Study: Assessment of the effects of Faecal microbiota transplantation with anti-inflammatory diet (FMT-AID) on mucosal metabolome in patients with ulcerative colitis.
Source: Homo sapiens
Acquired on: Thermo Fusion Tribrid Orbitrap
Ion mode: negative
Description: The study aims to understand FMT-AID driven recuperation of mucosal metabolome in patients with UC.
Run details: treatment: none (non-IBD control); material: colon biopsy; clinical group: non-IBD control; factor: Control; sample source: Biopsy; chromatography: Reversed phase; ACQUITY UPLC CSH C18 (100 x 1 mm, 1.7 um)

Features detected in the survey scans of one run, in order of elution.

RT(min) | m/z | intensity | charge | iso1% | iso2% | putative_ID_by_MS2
10.67 | 538.3152 | 4.0e6 | 1 | 28 | 4 |
10.70 | 100.9334 | 1.3e6 | - | - | - |
10.70 | 450.2628 | 1.3e6 | 1 | 22 | 3 |
10.73 | 524.2785 | 2.7e5 | 1 | 31 | - | LPE 22:6, C27H44NO7P [M-H]-
10.73 | 551.3856 | 2.4e5 | 1 | 31 | - | Antioxidant 1024, C34H52N2O4 [M-H]-
10.73 | 355.2603 | 1.4e5 | 1 | 23 | - |
10.76 | 464.3148 | 3.7e6 | 1 | 25 | 4 | C23H47NO6P-
10.76 | 500.2784 | 2.3e6 | 1 | 27 | 4 |
10.76 | 100.9334 | 1.5e6 | - | - | - |
10.76 | 131.9442 | 1.9e5 | 1 | 6 | - |
10.76 | 101.9336 | 1.8e5 | 1 | 5 | - |
10.79 | 325.1844 | 3.4e6 | 1 | 20 | 2 |
10.79 | 339.2000 | 2.6e6 | 1 | 20 | 4 |
10.79 | 130.9440 | 1.6e6 | 1 | 1 | 3 |
10.79 | 115.9205 | 1.4e6 | - | - | - |
10.79 | 526.3151 | 1.2e6 | 1 | 25 | - |
10.79 | 297.1532 | 1.1e6 | 1 | 18 | 4 | C16H25O3S-
10.79 | 265.1481 | 7.0e5 | 1 | 13 | - | C12H26O4S [M-H]-
10.79 | 312.1722 | 4.4e5 | 1 | 8 | - |
10.79 | 449.2675 | 3.0e5 | - | - | - | C22H42O7P-
10.79 | 132.9233 | 2.8e5 | - | - | - |
10.79 | 116.9207 | 1.7e5 | - | - | - |
10.79 | 473.2827 | 1.6e5 | - | - | - |
10.79 | 144.9233 | 1.6e5 | - | - | - |
10.79 | 355.1584 | 1.4e5 | 1 | 12 | - |
10.82 | 100.9335 | 1.5e6 | - | - | - |
10.82 | 329.2487 | 4.4e5 | 1 | 24 | - |
10.82 | 438.2627 | 3.0e5 | 1 | 20 | - |
10.82 | 436.3433 | 2.7e5 | 1 | 26 | - |
10.82 | 255.2331 | 2.5e5 | 1 | 18 | - |
10.85 | 297.2437 | 4.6e5 | 1 | 20 | - |
10.85 | 588.3309 | 2.8e5 | 1 | 30 | - | LPC 20:4, C28H50NO7P [M+HCOO]-
10.88 | 564.3308 | 7.0e6 | 1 | 30 | 6 | LPC 18:2, C26H50NO7P [M+HCOO]-
10.88 | 299.2593 | 1.9e6 | 1 | 20 | 2 |
10.88 | 711.4231 | 2.4e5 | 1 | 43 | 11 |
10.88 | 458.2679 | 1.5e5 | 1 | 24 | - |
10.88 | 632.3184 | 1.3e5 | 1 | 29 | - |
10.91 | 526.2942 | 2.9e5 | 1 | 30 | 3 | LPE 22:5, C27H46NO7P [M-H]-
10.94 | 476.2784 | 3.1e6 | 1 | 26 | 3 | LPE 18:2, C23H44NO7P [M-H]-
10.94 | 295.2281 | 1.9e5 | - | - | - |
10.97 | 552.3307 | 6.8e5 | 1 | 27 | - |
11.00 | 466.3304 | 5.8e5 | 1 | 22 | 4 |
11.00 | 464.2785 | 5.2e5 | 1 | 22 | - | C22H43NO7P-
11.00 | 502.2941 | 3.0e5 | 1 | 26 | 3 | LPE 20:3, C25H46NO7P [M-H]-
11.00 | 391.2256 | 2.8e5 | - | - | - |
11.00 | 513.2753 | 2.2e5 | 1 | 21 | 4 | C23H47O8P2-
11.00 | 249.1498 | 1.6e5 | 1 | 16 | - |
11.03 | 305.2488 | 3.6e5 | 1 | 23 | - |
11.03 | 434.2679 | 2.2e5 | 1 | 18 | - |
11.03 | 490.3304 | 1.7e5 | 1 | 24 | - |
11.03 | 614.3465 | 1.6e5 | 1 | 36 | - | LPC 22:5, C30H52NO7P [M+HCOO]-
11.09 | 540.3309 | 2.3e7 | 1 | 28 | 5 |
11.09 | 495.3094 | 6.9e5 | 1 | 26 | 4 |
11.09 | 480.3098 | 2.0e5 | 1 | 25 | - |
11.09 | 530.3024 | 1.5e5 | 1 | 26 | 31 |
11.12 | 422.2679 | 3.4e5 | 1 | 21 | - | C20H41NO6P-
11.15 | 452.2785 | 9.5e6 | 1 | 23 | 3 | LPE 16:0, C21H44NO7P [M-H]-
11.15 | 590.3466 | 1.4e5 | 1 | 30 | - | LPC 20:3, C28H52NO7P [M+HCOO]-
11.18 | 608.3184 | 1.4e5 | 1 | 32 | - |
11.21 | 460.2834 | 7.2e5 | 1 | 27 | 3 |
11.21 | 281.2488 | 4.5e5 | 1 | 20 | 2 |
11.26 | 566.3466 | 1.1e7 | 1 | 30 | 6 | LPC 18:1, C26H52NO7P [M+HCOO]-
11.26 | 91.0035 | 3.5e6 | - | - | - |
11.29 | 695.4278 | 1.2e6 | 1 | 42 | 9 | Antioxidant 697, C40H60N2O8 [M-H]-
11.35 | 478.2941 | 1.4e7 | 1 | 26 | 4 |
11.35 | 693.4124 | 2.4e5 | 1 | 43 | - | C40H57N2O8-
11.35 | 297.2437 | 1.6e5 | 1 | 18 | - |
11.35 | 546.2816 | 1.3e5 | 1 | 23 | - |
11.38 | 331.2644 | 2.0e5 | 1 | 21 | 3 |
11.41 | 524.3358 | 1.1e6 | 1 | 26 | 4 | C25H51NO8P-
11.44 | 554.3463 | 9.9e5 | 1 | 28 | 4 |
11.44 | 271.2280 | 2.5e5 | 1 | 16 | - | C16H31O3-
11.47 | 436.2835 | 1.7e7 | 1 | 23 | 3 | C21H43NO6P-
11.47 | 504.2709 | 1.8e5 | 1 | 25 | - |
11.50 | 301.2175 | 7.4e6 | 1 | 22 | 2 | C20H29O2-
11.50 | 486.2990 | 1.3e5 | 1 | 29 | - |
11.56 | 466.2939 | 9.7e5 | 1 | 23 | 3 | LPE 17:0, C22H46NO7P [M-H]-
11.56 | 592.3621 | 4.4e5 | 1 | 30 | 5 | LPC 20:2, C28H54NO7P [M+HCOO]-
11.56 | 277.2175 | 2.4e5 | 1 | 17 | - |
11.56 | 327.2542 | 1.4e5 | 1 | 20 | - |
11.59 | 115.9205 | 1.5e6 | - | - | - |
11.59 | 100.9334 | 1.3e6 | - | - | - |
11.59 | 526.3514 | 6.9e5 | 1 | 25 | 4 | C25H53NO8P-
11.59 | 504.3097 | 2.9e5 | 1 | 26 | - | LPE 20:2, C25H48NO7P [M-H]-
11.62 | 438.2989 | 2.4e6 | 1 | 24 | 3 |
11.62 | 550.3516 | 2.1e5 | 1 | 29 | - | C27H53NO8P-
11.68 | 568.3621 | 3.9e5 | 1 | 31 | 5 |
11.71 | 100.9334 | 1.9e6 | - | - | - |
11.74 | 462.2992 | 1.1e7 | 1 | 26 | 4 | C23H45NO6P-
11.77 | 480.3096 | 1.1e6 | 1 | 24 | 4 |
11.77 | 297.1532 | 9.0e5 | 1 | 17 | 4 | C16H25O3S-
11.77 | 265.1481 | 7.1e5 | 1 | 13 | 5 | C12H26O4S [M-H]-
11.77 | 312.1722 | 3.1e5 | - | - | - |
11.77 | 530.2866 | 2.1e5 | 1 | 25 | - | C24H46NNaO8P-
11.80 | 130.9440 | 2.5e6 | - | - | - |
11.80 | 552.3672 | 6.2e5 | 1 | 28 | 5 |
11.80 | 375.2753 | 3.1e5 | 1 | 21 | 3 |
11.80 | 365.2465 | 1.7e5 | 1 | 20 | 32 |
11.83 | 450.2992 | 6.6e5 | 1 | 23 | 3 | C22H45NO6P-
11.86 | 116.9284 | 1.1e6 | - | - | - |
11.92 | 464.3146 | 6.0e5 | 1 | 25 | 4 |
11.95 | 130.9440 | 2.7e6 | 1 | 1 | 3 |
11.95 | 115.9206 | 2.5e6 | - | - | - |
11.95 | 100.9334 | 2.4e6 | - | - | - |
11.95 | 116.9283 | 1.4e6 | - | - | - |
11.95 | 112.9854 | 1.3e6 | - | - | - |
11.95 | 131.9442 | 3.1e5 | - | - | - |
11.95 | 116.9207 | 2.8e5 | 1 | 7 | - |
11.95 | 172.9913 | 2.6e5 | 1 | 7 | 5 | C6H5O4S-
11.95 | 192.9288 | 1.7e5 | - | - | - |
11.95 | 304.9142 | 1.6e5 | - | - | - |
11.95 | 99.9256 | 1.5e5 | - | - | - |
11.98 | 101.9336 | 3.0e5 | 1 | 7 | - |
11.98 | 128.9496 | 1.3e5 | - | - | - |
12.00 | 115.9205 | 2.5e6 | - | - | - |
12.00 | 132.9233 | 4.7e5 | - | - | - |
12.00 | 110.9756 | 1.7e5 | - | - | - |
12.09 | 91.0035 | 4.0e6 | - | - | - |
12.15 | 112.9855 | 1.4e6 | - | - | - |
12.18 | 115.9206 | 2.3e6 | - | - | - |
12.18 | 116.9284 | 1.7e6 | - | - | - |
12.18 | 232.0594 | 2.7e5 | 2 | 20 | - |
12.21 | 130.9440 | 2.0e6 | - | - | - |
12.24 | 91.0035 | 4.3e6 | - | - | - |
12.27 | 112.9855 | 1.3e6 | - | - | - |
12.27 | 89.0243 | 1.0e6 | - | - | - |
12.30 | 89.0242 | 1.1e6 | - | - | - |
12.33 | 100.9335 | 1.6e6 | - | - | - |
12.39 | 102.9566 | 1.7e5 | - | - | - |
12.48 | 116.9283 | 1.8e6 | - | - | - |
12.48 | 100.9334 | 1.1e6 | - | - | - |
12.48 | 164.9272 | 1.7e5 | - | - | - |
12.54 | 91.0035 | 4.7e6 | - | - | - |
12.57 | 221.9469 | 3.9e5 | - | - | - |
12.69 | 91.0035 | 4.9e6 | - | - | - |
12.75 | 91.0035 | 4.9e6 | - | - | - |
12.92 | 89.0242 | 1.9e6 | - | - | - |
12.98 | 91.0035 | 5.0e6 | - | - | - |
12.98 | 89.0243 | 2.0e6 | - | - | - |
13.19 | 91.0035 | 4.9e6 | - | - | - |
13.19 | 89.0243 | 2.2e6 | - | - | - |
13.19 | 112.9855 | 1.0e6 | - | - | - |
13.34 | 89.0242 | 2.2e6 | - | - | - |
13.40 | 91.0035 | 4.9e6 | - | - | - |
13.40 | 112.9855 | 1.1e6 | - | - | - |
13.46 | 89.0243 | 2.1e6 | - | - | - |
13.61 | 91.0035 | 4.9e6 | - | - | - |
13.76 | 91.0035 | 4.9e6 | - | - | - |
13.76 | 89.0243 | 2.2e6 | - | - | - |
13.76 | 112.9855 | 1.1e6 | - | - | - |
13.93 | 91.0035 | 4.9e6 | - | - | - |
